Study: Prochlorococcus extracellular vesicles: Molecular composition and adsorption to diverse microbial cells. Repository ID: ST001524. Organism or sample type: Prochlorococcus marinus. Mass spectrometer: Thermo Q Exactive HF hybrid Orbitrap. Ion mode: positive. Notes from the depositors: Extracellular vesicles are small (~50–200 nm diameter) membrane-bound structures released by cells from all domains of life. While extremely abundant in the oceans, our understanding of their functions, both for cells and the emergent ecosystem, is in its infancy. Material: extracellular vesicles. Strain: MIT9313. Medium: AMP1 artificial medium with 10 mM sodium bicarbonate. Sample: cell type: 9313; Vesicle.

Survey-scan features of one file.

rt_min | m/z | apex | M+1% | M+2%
22.83 | 125.071 | 5.4e5 | - | -
22.83 | 136.087 | 4.7e5 | - | -
22.83 | 284.888 | 3.8e5 | - | -
22.83 | 239.933 | 2.2e5 | - | -
22.83 | 128.118 | 1.8e5 | - | -
22.83 | 346.890 | 1.3e5 | - | -
22.83 | 218.955 | 1.1e5 | - | -
22.83 | 416.838 | 1.0e5 | - | -
22.83 | 215.973 | 9.2e4 | - | -
22.83 | 111.075 | 8.9e4 | - | -
22.83 | 150.001 | 8.9e4 | - | -
22.83 | 94.547 | 8.0e4 | - | -
22.83 | 250.915 | 7.2e4 | - | -
22.83 | 482.808 | 7.2e4 | - | -
22.83 | 261.946 | 6.9e4 | - | -
22.83 | 165.964 | 6.8e4 | - | -
22.83 | 231.950 | 5.8e4 | - | -
22.83 | 272.897 | 4.4e4 | - | -
22.85 | 171.149 | 4.8e5 | - | -
22.85 | 306.871 | 3.9e5 | - | -
22.85 | 537.166 | 2.5e5 | - | -
22.85 | 96.056 | 2.1e5 | - | -
22.85 | 148.967 | 1.7e5 | - | -
22.85 | 260.880 | 1.4e5 | - | -
22.85 | 116.107 | 1.4e5 | - | -
22.85 | 238.898 | 1.3e5 | - | -
22.85 | 191.104 | 1.1e5 | - | -
22.85 | 242.878 | 9.3e4 | - | -
22.85 | 191.028 | 7.6e4 | - | -
22.85 | 263.947 | 6.8e4 | - | -
22.85 | 366.843 | 5.1e4 | - | -
22.86 | 328.885 | 5.1e5 | 16 | 16
22.86 | 536.165 | 4.3e5 | - | -
22.86 | 350.867 | 4.1e5 | - | -
22.86 | 118.123 | 3.6e5 | - | -
22.86 | 284.927 | 2.6e5 | 24 | 23
22.86 | 177.976 | 2.1e5 | - | -
22.86 | 226.930 | 1.9e5 | - | -
22.86 | 179.093 | 1.8e5 | - | -
22.86 | 350.898 | 1.6e5 | - | -
22.86 | 130.159 | 1.5e5 | - | -
22.86 | 334.874 | 1.2e5 | - | -
22.86 | 164.093 | 1.1e5 | - | -
22.86 | 346.863 | 1.0e5 | - | -
22.86 | 146.926 | 1.0e5 | - | -
22.86 | 161.082 | 1.0e5 | - | -
22.86 | 347.897 | 9.9e4 | - | -
22.86 | 452.854 | 9.2e4 | - | -
22.86 | 642.799 | 8.6e4 | - | -
22.86 | 368.845 | 8.6e4 | - | -
22.86 | 229.968 | 8.1e4 | - | -
22.86 | 228.909 | 8.1e4 | - | -
22.86 | 580.798 | 7.1e4 | - | -
22.86 | 86.084 | 6.6e4 | - | -
22.86 | 326.852 | 6.4e4 | - | -
22.86 | 386.875 | 6.0e4 | - | -
22.86 | 726.782 | 5.6e4 | - | -
22.88 | 228.934 | 5.7e5 | - | -
22.88 | 136.950 | 3.5e5 | - | -
22.88 | 250.892 | 3.3e5 | - | -
22.88 | 184.920 | 2.5e5 | - | -
22.88 | 328.853 | 1.8e5 | - | -
22.88 | 412.835 | 1.4e5 | - | -
22.88 | 394.856 | 1.1e5 | - | -
22.88 | 312.892 | 1.1e5 | - | -
22.88 | 434.849 | 1.1e5 | - | -
22.88 | 268.901 | 1.1e5 | - | -
22.88 | 482.842 | 9.9e4 | - | -
22.88 | 390.858 | 9.6e4 | - | -
22.88 | 620.818 | 9.1e4 | - | -
22.88 | 124.938 | 9.1e4 | - | -
22.88 | 352.875 | 8.7e4 | - | -
22.88 | 558.817 | 8.5e4 | - | -
22.88 | 474.833 | 8.4e4 | - | -
22.88 | 100.040 | 7.4e4 | - | -
22.88 | 114.055 | 7.3e4 | - | -
22.88 | 352.864 | 6.1e4 | - | -
22.89 | 162.929 | 1.9e5 | - | -
22.89 | 333.902 | 1.5e5 | - | -
22.89 | 166.934 | 7.0e4 | - | -
22.91 | 245.949 | 4.8e5 | - | -
22.91 | 214.939 | 3.0e5 | - | -
22.91 | 332.893 | 2.7e5 | - | -
22.91 | 225.001 | 2.1e5 | - | -
22.91 | 334.898 | 1.9e5 | - | -
22.91 | 243.948 | 1.8e5 | - | -
22.91 | 289.939 | 1.7e5 | - | -
22.92 | 394.895 | 3.2e5 | - | -
22.92 | 290.884 | 3.1e5 | - | -
22.92 | 242.914 | 3.1e5 | - | -
22.92 | 84.056 | 2.7e5 | - | -
22.92 | 356.856 | 2.1e5 | - | -
22.92 | 129.332 | 1.9e5 | - | -
22.92 | 505.838 | 1.6e5 | - | -
22.92 | 284.907 | 1.6e5 | - | -
22.92 | 254.899 | 1.3e5 | - | -
22.94 | 374.857 | 4.9e5 | - | -
22.94 | 252.916 | 4.8e5 | - | -
22.94 | 138.066 | 3.9e5 | - | -
22.94 | 478.877 | 3.6e5 | - | -
